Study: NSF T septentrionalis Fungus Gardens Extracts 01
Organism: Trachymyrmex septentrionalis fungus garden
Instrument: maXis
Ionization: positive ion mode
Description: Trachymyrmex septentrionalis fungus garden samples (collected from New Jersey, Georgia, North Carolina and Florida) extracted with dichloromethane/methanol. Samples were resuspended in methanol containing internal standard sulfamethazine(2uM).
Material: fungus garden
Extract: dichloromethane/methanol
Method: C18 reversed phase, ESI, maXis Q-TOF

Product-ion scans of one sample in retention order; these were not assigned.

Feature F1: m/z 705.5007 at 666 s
279.1946:7.9%, 299.0620:7.3%, 322.1673:7.0%, 325.2014:9.0%, 327.0769:39.8%, 328.0813:10.2%, 351.1635:6.0%, 355.0745:6.6%, 359.0368:9.6%, 439.2134:5.3%, 453.2168:45.0%, 579.3578:100.0%, 580.3604:28.0%, 581.3760:8.9%, 646.5213:5.7%, 691.4849:14.3%, 703.4871:9.4%, 705.5093:72.3%

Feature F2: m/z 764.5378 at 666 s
239.0922:8.1%, 282.0480:11.2%, 299.0575:8.8%, 300.0645:14.8%, 301.0560:14.1%, 302.0586:12.7%, 342.0200:8.8%, 358.0640:10.1%, 360.0300:7.8%, 361.0227:10.5%, 429.0825:8.5%, 453.2215:20.4%, 480.3346:15.3%, 579.3572:66.5%, 580.3662:24.5%, 705.5042:100.0%, 706.5067:39.6%, 707.5045:10.6%

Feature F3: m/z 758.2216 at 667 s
221.0844:8.7%, 225.0412:25.6%, 239.0950:29.8%, 281.0513:31.1%, 285.0106:8.9%, 299.0620:100.0%, 300.0610:26.7%, 301.0598:16.4%, 341.0200:25.2%, 355.0716:36.0%, 356.0740:13.3%, 359.0283:59.2%, 360.0304:22.9%, 361.0263:13.7%, 415.0362:35.6%, 416.0383:10.8%, 417.0359:12.8%, 429.0878:20.9%

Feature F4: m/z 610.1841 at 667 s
221.0819:12.7%, 239.0947:66.8%, 267.0003:14.1%, 268.9760:11.7%, 281.0500:23.4%, 282.0570:11.7%, 285.0111:48.7%, 286.0091:13.5%, 299.0608:71.6%, 300.0641:17.3%, 303.0206:15.5%, 344.9781:23.8%, 355.0717:100.0%, 356.0718:32.4%, 357.0690:13.7%, 400.9815:19.9%, 418.9987:18.9%, 419.9908:21.8%

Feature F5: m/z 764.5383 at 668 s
227.0370:14.5%, 239.0950:24.2%, 240.0972:22.9%, 283.0481:19.4%, 299.0618:44.4%, 300.0633:14.8%, 301.0585:38.0%, 355.0702:14.4%, 357.0718:15.8%, 359.0253:14.2%, 361.0260:20.5%, 362.0197:16.4%, 417.0343:22.8%, 453.2228:13.4%, 579.3582:42.1%, 580.3561:15.9%, 705.5007:100.0%, 706.5032:51.1%

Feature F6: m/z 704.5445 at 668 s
190.1204:18.2%, 245.1165:18.5%, 286.1450:65.0%, 287.1464:14.2%, 304.1534:72.5%, 305.1562:14.7%, 322.1642:100.0%, 323.1675:14.0%, 350.1587:36.5%, 434.2893:70.0%, 435.2866:16.2%, 453.2189:65.6%, 454.2234:17.7%, 462.2842:42.5%, 546.4092:14.5%, 579.3597:62.4%, 580.3642:46.8%, 704.5437:37.4%

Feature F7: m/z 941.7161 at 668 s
222.0986:18.3%, 275.2083:24.1%, 293.1020:12.6%, 446.2662:13.6%, 462.4020:18.9%, 536.9877:14.4%, 549.4791:13.8%, 563.5221:12.8%, 594.9529:13.6%, 623.5440:17.2%, 672.4426:12.6%, 772.5130:16.4%, 790.5828:28.4%, 853.7339:19.7%, 879.7212:22.7%, 880.7330:57.2%, 881.7383:32.2%, 941.7104:100.0%

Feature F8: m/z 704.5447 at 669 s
276.1672:12.5%, 286.1444:82.4%, 304.1548:100.0%, 305.1588:20.8%, 322.1642:90.2%, 323.1638:13.5%, 327.0816:13.0%, 350.1625:49.5%, 434.2871:83.9%, 435.2896:24.8%, 453.2209:61.9%, 462.2826:64.0%, 463.2876:21.3%, 464.2869:13.1%, 579.3596:90.6%, 580.3633:60.8%, 592.4230:14.4%, 704.5394:31.6%

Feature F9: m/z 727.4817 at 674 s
191.1077:0.5%, 243.1957:0.5%, 454.2213:1.4%, 512.0322:0.5%, 579.3823:0.8%, 580.3655:1.8%, 581.3563:1.0%, 582.3666:0.7%, 706.5017:5.9%, 707.5063:4.4%, 708.4977:0.7%, 725.4653:1.1%, 727.4810:100.0%

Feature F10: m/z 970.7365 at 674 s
313.2029:10.9%, 321.0982:9.7%, 393.1712:9.3%, 408.1647:22.4%, 414.2722:8.8%, 433.2276:20.5%, 489.2865:14.1%, 560.3138:11.0%, 625.5163:10.6%, 675.5066:10.9%, 853.7230:29.6%, 854.7312:31.0%, 865.6564:8.9%, 903.7393:11.6%, 967.6213:24.6%, 968.6841:9.9%, 968.7239:20.5%, 970.7303:100.0%

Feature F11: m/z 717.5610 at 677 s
173.1340:19.8%, 181.0982:19.6%, 187.0751:28.3%, 195.0027:61.1%, 211.1180:26.9%, 225.0906:81.9%, 227.1078:44.4%, 239.1064:27.3%, 293.1570:19.8%, 327.0755:24.4%, 375.2283:20.6%, 453.2298:28.5%, 483.3161:25.7%, 523.4752:19.8%, 567.4210:21.6%, 579.3682:60.1%, 705.5020:100.0%, 705.6472:19.3%

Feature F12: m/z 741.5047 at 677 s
202.1618:11.7%, 259.2403:17.4%, 309.2700:10.0%, 331.2117:11.3%, 332.2750:9.0%, 369.2571:7.8%, 469.5479:11.0%, 475.2499:10.4%, 476.2465:17.1%, 524.4636:10.6%, 559.3948:11.0%, 695.5193:9.6%, 728.4974:15.2%, 737.6483:9.1%, 738.4522:8.3%, 739.4529:19.4%, 739.6557:9.1%, 741.5034:100.0%

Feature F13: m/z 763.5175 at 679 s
231.1932:5.3%, 327.0797:5.5%, 416.0247:5.1%, 453.2202:9.6%, 454.2210:9.3%, 551.3239:4.7%, 565.3622:4.9%, 579.3610:43.7%, 580.3566:13.0%, 607.3924:7.8%, 608.3820:4.6%, 609.2580:4.6%, 664.3239:14.8%, 705.5009:100.0%, 706.4996:35.3%, 707.5292:5.1%, 757.5392:6.8%, 763.5084:5.8%

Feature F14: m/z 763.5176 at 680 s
310.2876:15.6%, 453.2297:15.0%, 454.2252:16.5%, 495.2593:31.7%, 497.2643:11.4%, 553.3354:14.9%, 579.3633:63.9%, 580.3763:24.5%, 607.3936:15.7%, 608.3815:14.3%, 620.2671:11.1%, 663.3212:11.1%, 664.3207:71.3%, 665.3411:33.0%, 666.3112:13.1%, 705.4998:100.0%, 706.5043:53.9%, 760.7446:11.8%

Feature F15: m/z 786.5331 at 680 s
195.0045:4.1%, 439.1984:12.1%, 495.2667:78.1%, 495.3544:4.7%, 496.2702:17.3%, 551.3244:88.9%, 552.3301:45.9%, 552.3942:4.9%, 553.3279:11.4%, 607.3940:100.0%, 608.3939:48.6%, 609.3923:11.1%, 610.3972:3.9%, 663.4551:28.7%, 664.4601:17.4%, 665.3464:4.3%, 665.4779:7.9%, 727.4760:5.9%

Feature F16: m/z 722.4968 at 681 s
439.2029:7.3%, 453.2171:5.0%, 495.2666:57.5%, 496.2706:15.6%, 497.2781:4.5%, 551.3293:100.0%, 552.3319:36.6%, 553.3358:5.9%, 579.3583:13.5%, 580.3613:4.6%, 607.3892:72.8%, 608.3927:31.2%, 609.3935:6.8%, 663.4507:25.6%, 664.4572:8.7%, 685.4355:56.5%, 705.5008:22.4%, 706.5009:9.6%

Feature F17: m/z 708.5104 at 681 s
327.0794:15.0%, 439.1973:5.2%, 453.2192:31.5%, 454.2246:18.0%, 495.2636:70.7%, 496.2696:10.7%, 551.3278:83.7%, 552.3291:28.1%, 553.3413:7.7%, 579.3593:25.6%, 580.3615:18.7%, 607.3943:100.0%, 608.3959:48.1%, 609.3888:9.6%, 663.4610:22.9%, 664.4552:10.0%, 705.5055:32.3%, 706.5024:30.5%

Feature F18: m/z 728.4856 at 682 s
685.4355:100.0%, 686.4409:53.6%, 687.4409:12.8%, 728.4854:40.1%

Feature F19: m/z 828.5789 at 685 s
239.0874:21.3%, 281.0476:21.9%, 285.0107:24.1%, 299.0631:71.9%, 309.3023:11.5%, 317.0775:11.1%, 341.0251:13.9%, 355.0709:100.0%, 359.0274:33.4%, 373.0893:10.8%, 415.0367:53.6%, 429.0929:16.8%, 430.0766:11.7%, 473.0595:12.8%, 579.3746:22.1%, 580.3520:25.5%, 705.4948:97.7%, 706.4997:43.8%

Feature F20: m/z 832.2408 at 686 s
221.0844:20.7%, 223.0791:10.0%, 225.0426:17.2%, 239.0964:29.7%, 281.0522:20.4%, 299.0612:65.9%, 300.0614:15.4%, 355.0705:100.0%, 356.0699:44.6%, 357.0705:22.2%, 359.0262:23.0%, 415.0355:42.3%, 416.0328:9.9%, 417.0407:12.3%, 419.0004:11.5%, 429.0864:19.7%, 705.4932:19.5%, 706.5131:10.2%

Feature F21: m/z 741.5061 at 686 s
259.2407:5.8%, 308.1504:4.7%, 309.1302:7.0%, 314.1302:6.2%, 422.2554:6.5%, 444.2935:7.1%, 483.2071:4.7%, 488.3535:5.5%, 503.4043:5.6%, 599.4866:5.4%, 615.3901:6.5%, 677.0061:5.7%, 685.4396:4.9%, 700.4638:5.0%, 737.4432:4.3%, 738.1534:4.3%, 739.4483:12.2%, 741.5093:100.0%

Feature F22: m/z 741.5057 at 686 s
198.9730:4.5%, 225.0999:3.3%, 242.1376:3.1%, 283.2510:4.4%, 309.1339:6.5%, 330.2582:5.4%, 334.1671:3.7%, 380.3063:3.6%, 463.1764:2.9%, 551.4926:2.8%, 594.3818:2.8%, 621.4205:3.0%, 682.4918:4.2%, 685.4435:3.5%, 738.5200:3.4%, 739.4473:9.6%, 739.6874:4.5%, 741.5000:100.0%

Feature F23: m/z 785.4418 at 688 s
207.0659:10.8%, 271.1076:8.1%, 321.2749:6.4%, 324.2429:7.9%, 338.1389:9.6%, 521.3550:6.9%, 576.4559:7.3%, 664.4544:6.7%, 681.4333:12.1%, 705.5033:21.5%, 706.5053:17.8%, 714.0053:5.9%, 727.4769:100.0%, 727.5981:7.0%, 728.4758:16.7%, 730.5771:6.4%, 781.4307:6.9%, 783.2166:10.5%

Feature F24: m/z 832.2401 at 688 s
221.0852:17.3%, 225.0424:21.0%, 239.0942:39.5%, 281.0522:23.5%, 285.0097:11.2%, 299.0618:68.0%, 300.0617:12.5%, 341.0189:14.1%, 344.9774:8.1%, 355.0698:100.0%, 356.0690:32.6%, 357.0680:19.6%, 359.0277:21.4%, 360.0287:13.2%, 373.0797:9.8%, 400.9841:7.9%, 415.0363:26.9%, 429.0878:13.8%

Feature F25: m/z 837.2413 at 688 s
221.0883:22.9%, 225.0389:37.2%, 239.0947:30.7%, 282.0481:20.6%, 285.0055:17.6%, 299.0628:46.5%, 300.0626:34.0%, 301.0629:31.9%, 341.0158:29.0%, 355.0689:100.0%, 356.0688:67.3%, 357.0683:65.8%, 358.0671:26.7%, 359.0296:54.9%, 361.0255:22.3%, 415.0380:24.2%, 416.0356:18.5%, 417.0352:20.1%

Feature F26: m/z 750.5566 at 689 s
267.1031:15.2%, 305.1079:26.7%, 429.3096:17.2%, 438.2346:16.6%, 453.2110:22.6%, 503.3507:19.9%, 579.3626:44.6%, 580.3400:21.2%, 607.3906:16.6%, 633.4075:21.2%, 685.4194:18.5%, 705.5031:100.0%, 706.5153:68.2%, 707.5204:16.6%, 715.4122:17.0%, 747.5454:15.6%, 748.4749:17.5%, 748.5631:39.4%

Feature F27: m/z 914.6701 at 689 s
205.1321:9.6%, 287.0515:10.1%, 301.0589:12.9%, 319.2589:9.0%, 330.1241:11.1%, 356.0768:10.0%, 360.0284:12.4%, 402.9769:10.5%, 476.2920:9.2%, 634.3884:9.5%, 727.4888:11.7%, 853.4539:8.9%, 853.7267:36.1%, 854.7357:19.2%, 912.2136:8.9%, 912.2800:10.0%, 912.6510:55.2%, 914.6779:100.0%

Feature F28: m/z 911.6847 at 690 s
225.0452:25.9%, 239.0952:52.6%, 299.0673:32.4%, 300.0649:30.4%, 301.0600:18.7%, 342.0211:35.8%, 355.0703:100.0%, 356.0731:56.9%, 357.0703:46.5%, 359.0284:36.6%, 360.0249:31.9%, 361.0293:31.7%, 390.1569:26.3%, 417.0292:24.9%, 430.0899:47.1%, 431.0852:56.7%, 853.7221:65.0%, 854.7130:33.3%

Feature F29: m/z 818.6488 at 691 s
221.1365:7.8%, 288.1183:8.7%, 369.2632:9.4%, 423.3788:9.1%, 436.2755:10.0%, 550.4108:12.1%, 552.4228:12.2%, 594.3939:12.5%, 662.5370:11.8%, 663.5443:9.6%, 705.4926:25.1%, 706.5121:22.2%, 707.5371:17.1%, 814.5701:15.9%, 815.5808:8.8%, 816.4081:8.9%, 816.6898:9.8%, 818.6545:100.0%

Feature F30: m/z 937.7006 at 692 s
208.0671:5.1%, 233.1074:9.1%, 234.1193:4.4%, 234.1321:5.9%, 319.1631:4.6%, 333.1546:5.0%, 357.1683:6.4%, 372.2771:5.1%, 600.5239:5.5%, 625.5081:5.6%, 706.5516:6.1%, 741.0458:7.2%, 877.7057:8.2%, 879.7408:100.0%, 880.7473:45.9%, 881.7528:16.4%, 925.5882:4.4%, 934.6606:6.8%

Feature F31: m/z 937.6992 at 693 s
217.1092:6.7%, 311.0771:4.7%, 460.2985:5.8%, 536.9606:6.2%, 575.4052:4.8%, 577.5226:5.6%, 599.4905:5.3%, 618.4830:5.5%, 706.5451:8.1%, 787.0412:4.7%, 790.5983:6.2%, 879.7327:100.0%, 879.8660:5.3%, 880.7425:67.1%, 881.7415:17.8%, 881.8322:6.7%, 935.6692:5.4%, 937.6907:5.5%

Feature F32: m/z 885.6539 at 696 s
228.1482:10.4%, 253.0727:9.1%, 263.2337:9.1%, 279.0786:12.1%, 281.2996:13.0%, 283.2607:11.5%, 288.1155:11.0%, 356.2188:8.4%, 429.2930:9.2%, 553.4005:7.9%, 575.5224:8.6%, 577.5181:7.9%, 705.5066:12.0%, 828.0497:8.6%, 829.8409:10.2%, 843.9634:8.7%, 870.8795:8.6%, 885.6535:100.0%

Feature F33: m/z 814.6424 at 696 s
223.0939:41.7%, 240.0958:31.0%, 249.0768:63.1%, 251.0908:41.7%, 295.0780:68.3%, 305.1376:32.1%, 309.2752:28.8%, 313.0852:61.6%, 349.1151:29.5%, 369.1526:66.4%, 369.2438:30.2%, 407.2668:32.5%, 436.2692:40.2%, 554.0455:31.7%, 662.5461:100.0%, 705.4619:28.4%, 706.5226:35.4%, 728.4932:30.6%

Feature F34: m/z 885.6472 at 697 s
182.1839:10.9%, 183.1339:14.8%, 283.2731:14.5%, 307.2576:9.0%, 315.1988:10.8%, 376.1747:17.1%, 423.2592:9.9%, 520.3835:8.8%, 520.4595:11.9%, 536.4296:11.3%, 575.5029:10.6%, 577.4992:12.9%, 601.5161:19.7%, 669.4279:20.1%, 773.5487:12.6%, 783.2081:13.0%, 883.3490:12.2%, 885.6543:100.0%

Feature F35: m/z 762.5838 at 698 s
380.2009:6.3%, 453.2296:9.0%, 464.2495:5.0%, 492.3342:14.3%, 494.3477:8.4%, 538.3618:5.3%, 579.3677:34.8%, 580.3568:10.1%, 581.3565:7.7%, 606.4742:26.3%, 607.4722:13.0%, 650.4651:20.4%, 651.4634:17.8%, 705.5004:85.9%, 706.5007:22.3%, 707.5193:7.5%, 719.5224:6.9%, 762.5862:100.0%

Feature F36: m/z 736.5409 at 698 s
219.1756:14.6%, 231.1741:13.2%, 444.2498:11.3%, 453.2174:10.6%, 453.3270:10.6%, 467.2304:29.7%, 575.4238:16.0%, 579.3679:27.5%, 593.3772:39.7%, 620.5222:13.6%, 719.4559:16.8%, 719.5221:100.0%, 720.4617:12.9%, 720.5217:81.2%, 721.5092:61.1%, 733.4967:12.9%, 733.5527:19.5%, 734.5585:14.1%

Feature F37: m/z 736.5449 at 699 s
257.2220:9.4%, 327.0881:9.9%, 358.1456:8.6%, 409.3450:11.1%, 443.9328:9.4%, 453.2235:27.1%, 467.2294:23.5%, 497.4067:11.2%, 501.0164:8.7%, 579.3488:17.5%, 580.3817:18.3%, 593.3705:43.6%, 594.3694:14.0%, 598.3999:9.2%, 717.4869:11.1%, 719.5154:100.0%, 720.5203:42.0%, 721.5151:31.1%

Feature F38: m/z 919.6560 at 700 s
217.1046:11.6%, 293.0992:9.8%, 293.1694:15.6%, 297.0843:6.8%, 307.2605:9.2%, 309.2800:18.5%, 311.1200:11.0%, 362.1591:11.5%, 445.3046:10.1%, 448.1930:9.9%, 575.4003:7.8%, 804.0125:7.9%, 853.7366:7.3%, 854.7303:7.7%, 859.6215:12.3%, 916.6660:8.9%, 917.6324:28.5%, 919.6570:100.0%

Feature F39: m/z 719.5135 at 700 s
227.2039:3.5%, 328.0859:3.9%, 371.2295:3.3%, 411.2777:4.5%, 412.2214:3.2%, 453.2192:21.4%, 454.2156:3.8%, 467.2263:3.3%, 579.3582:62.6%, 580.3604:20.5%, 593.3724:10.8%, 594.3768:6.7%, 607.3930:3.8%, 705.5018:100.0%, 706.5001:23.6%, 707.5034:3.6%, 719.5161:14.3%

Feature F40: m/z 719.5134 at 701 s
195.0016:11.9%, 274.1769:4.0%, 327.0772:9.0%, 439.1928:5.1%, 453.2248:29.9%, 459.2056:5.2%, 467.2446:5.9%, 523.4897:5.4%, 565.3564:3.2%, 579.3596:68.2%, 580.3608:19.7%, 581.3686:3.3%, 593.3771:8.6%, 594.3883:6.0%, 705.4976:100.0%, 706.5056:47.4%, 716.5276:3.0%, 719.5146:24.1%

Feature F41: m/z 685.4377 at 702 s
235.1299:8.7%, 351.2235:9.3%, 366.7267:8.4%, 378.1956:6.7%, 383.4221:6.4%, 406.3291:9.1%, 409.2613:13.7%, 447.2816:10.1%, 496.2705:9.2%, 552.3177:7.2%, 554.8658:14.7%, 563.3771:7.6%, 583.8887:11.2%, 627.6290:8.5%, 665.5371:6.3%, 672.2516:5.9%, 679.4656:6.3%, 685.4374:100.0%

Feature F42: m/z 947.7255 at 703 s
381.1696:14.2%, 492.3891:5.0%, 525.2878:8.1%, 611.4634:11.5%, 637.0612:6.3%, 683.4673:8.3%, 800.9189:6.6%, 817.6136:6.9%, 862.6744:7.1%, 879.7411:100.0%, 880.7503:38.1%, 937.4233:5.2%, 944.7181:6.2%, 944.7621:10.7%, 945.1437:12.3%, 945.7029:11.3%, 945.7532:6.3%, 947.7205:8.5%

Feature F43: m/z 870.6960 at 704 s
187.1414:8.3%, 193.1174:9.1%, 238.0590:8.6%, 296.1062:5.5%, 307.2645:42.4%, 308.2210:9.5%, 308.2613:6.3%, 309.2811:100.0%, 309.3166:6.5%, 310.2877:25.5%, 311.2926:26.6%, 371.2338:5.6%, 551.5051:6.0%, 593.2523:4.6%, 621.4390:5.2%, 705.5017:4.8%, 849.6948:4.6%, 868.6547:5.2%

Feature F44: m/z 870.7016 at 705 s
256.1650:12.6%, 284.2655:10.9%, 303.2347:10.8%, 307.2646:67.8%, 308.2815:16.4%, 309.2767:100.0%, 309.3092:14.0%, 310.2885:36.9%, 311.2907:14.2%, 329.2498:16.1%, 369.1478:10.0%, 372.2393:15.1%, 575.4912:11.1%, 809.5972:8.7%, 829.5306:10.1%, 866.5350:9.0%, 866.7851:8.7%, 868.6226:11.9%

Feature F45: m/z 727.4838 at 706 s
233.1969:2.8%, 243.1254:2.1%, 267.1596:3.2%, 279.8945:2.8%, 356.2757:2.3%, 400.9807:1.3%, 453.2150:2.4%, 555.4039:1.9%, 559.2245:2.7%, 579.3475:2.1%, 580.3414:1.5%, 706.4879:2.8%, 706.5429:3.1%, 707.4992:4.7%, 708.4971:2.8%, 708.6385:1.6%, 725.6655:2.2%, 727.4832:100.0%

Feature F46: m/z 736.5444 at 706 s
198.9819:8.1%, 453.2216:8.5%, 454.2295:5.7%, 467.2283:7.7%, 468.2302:5.8%, 579.3566:26.0%, 580.3660:9.9%, 581.3795:5.8%, 593.3730:50.5%, 594.3813:9.2%, 595.3900:5.6%, 614.5579:5.4%, 690.4431:5.5%, 717.4891:6.8%, 718.5023:8.4%, 719.5172:100.0%, 720.5167:62.5%, 721.5315:14.8%

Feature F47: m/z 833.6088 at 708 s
221.0822:3.3%, 249.0810:3.3%, 267.0883:6.9%, 268.0929:7.8%, 285.0960:20.5%, 300.0533:3.6%, 307.2589:4.6%, 345.2108:4.9%, 355.0666:6.8%, 359.0420:3.3%, 415.0353:4.0%, 463.2965:3.7%, 580.3473:3.9%, 706.5109:4.8%, 771.5717:5.8%, 773.6008:5.2%, 831.6111:32.7%, 833.6138:100.0%

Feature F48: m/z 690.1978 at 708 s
225.0419:34.5%, 227.0390:44.7%, 240.0929:26.0%, 241.0900:29.1%, 301.0602:44.4%, 343.0133:39.7%, 356.0664:47.2%, 357.0648:38.0%, 358.0733:24.5%, 359.0319:33.6%, 360.0267:37.2%, 361.0290:100.0%, 362.0228:50.3%, 363.0260:24.0%, 421.9951:23.8%, 430.0902:23.9%, 431.0872:39.1%, 433.0868:25.1%

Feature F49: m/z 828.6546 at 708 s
265.0715:35.5%, 267.0856:100.0%, 268.0866:39.6%, 283.0812:29.5%, 285.0986:63.3%, 286.1046:36.7%, 307.2613:17.2%, 309.2814:65.8%, 351.2200:21.0%, 355.0914:17.4%, 391.2376:15.2%, 397.1837:15.6%, 453.2847:17.0%, 492.9728:18.7%, 579.3770:16.4%, 705.5026:32.6%, 706.5006:17.2%, 773.6089:17.8%

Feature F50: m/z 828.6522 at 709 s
195.1048:14.4%, 203.0681:10.3%, 223.0999:20.3%, 247.1036:9.6%, 265.0633:13.2%, 267.0821:48.5%, 285.0973:100.0%, 286.0975:14.8%, 299.0573:9.9%, 307.2622:50.6%, 308.0848:12.9%, 309.2768:29.8%, 335.2885:13.7%, 397.2242:12.1%, 399.2323:12.6%, 579.3569:17.7%, 705.5037:10.5%, 826.4272:12.9%

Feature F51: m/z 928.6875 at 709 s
207.1336:2.7%, 290.1744:2.2%, 295.0894:3.8%, 300.1661:2.2%, 303.2289:2.0%, 313.0882:2.1%, 360.1440:2.9%, 362.1608:4.5%, 363.1706:5.5%, 380.1805:2.6%, 380.2090:2.5%, 395.2393:2.1%, 816.5692:2.3%, 817.5602:2.9%, 868.6566:3.1%, 869.6708:2.2%, 926.6699:13.3%, 928.6846:100.0%

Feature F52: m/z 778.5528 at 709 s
227.0302:9.3%, 290.1522:7.1%, 355.0658:8.9%, 359.0316:6.0%, 453.2303:7.8%, 507.3300:8.1%, 579.3599:29.8%, 580.3603:9.9%, 593.3911:7.2%, 594.3757:7.7%, 594.4001:11.8%, 719.5191:100.0%, 720.5259:48.2%, 721.5156:17.9%, 740.5280:6.7%, 741.4844:7.9%, 747.5884:6.0%, 775.5935:7.3%

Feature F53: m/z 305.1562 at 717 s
192.1525:18.6%, 208.1710:11.1%, 212.2407:15.1%, 218.1310:17.2%, 259.0898:9.5%, 288.1225:5.3%, 288.1782:7.7%, 305.1548:100.0%

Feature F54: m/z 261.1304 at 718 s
219.1564:7.2%, 247.1418:8.4%, 261.1296:100.0%

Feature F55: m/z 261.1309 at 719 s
184.0990:10.2%, 189.1202:6.0%, 219.1836:3.9%, 242.1368:8.3%, 261.1294:100.0%

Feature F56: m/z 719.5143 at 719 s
190.0919:7.6%, 195.0009:54.2%, 217.0699:8.3%, 327.0769:27.6%, 328.0950:16.6%, 453.2195:40.9%, 454.2166:30.8%, 467.2393:7.4%, 523.4720:18.0%, 579.3604:22.0%, 580.3614:20.4%, 593.3799:46.4%, 594.3763:15.2%, 615.8521:6.3%, 679.9961:6.2%, 717.1019:6.2%, 717.5616:10.2%, 719.5191:100.0%

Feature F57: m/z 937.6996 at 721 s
217.1021:5.3%, 597.4850:3.2%, 879.7435:100.0%, 880.7418:52.7%, 881.7443:11.4%, 882.7560:3.2%, 933.6768:3.2%

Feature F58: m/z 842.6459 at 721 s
209.1192:2.4%, 247.2442:4.1%, 263.1254:4.1%, 280.0727:2.5%, 281.0951:4.0%, 323.2328:2.6%, 351.2270:2.6%, 352.2310:2.9%, 475.3071:3.6%, 484.0863:2.9%, 498.2781:2.7%, 661.4805:3.0%, 713.6428:2.6%, 719.5202:7.3%, 720.5444:2.7%, 730.5160:5.9%, 840.6333:17.9%, 842.6486:100.0%

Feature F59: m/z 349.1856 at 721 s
191.1053:7.4%, 211.1243:15.0%, 250.7550:4.4%, 302.2909:9.9%, 331.1303:6.8%, 331.2719:13.5%, 347.1666:6.7%, 349.1820:100.0%

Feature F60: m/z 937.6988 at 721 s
217.1041:7.0%, 217.1484:4.0%, 349.2550:3.1%, 545.4700:3.6%, 560.4473:3.1%, 597.5024:3.8%, 879.7438:100.0%, 880.7393:53.5%, 881.7424:23.1%, 933.6402:3.8%, 937.6906:4.2%
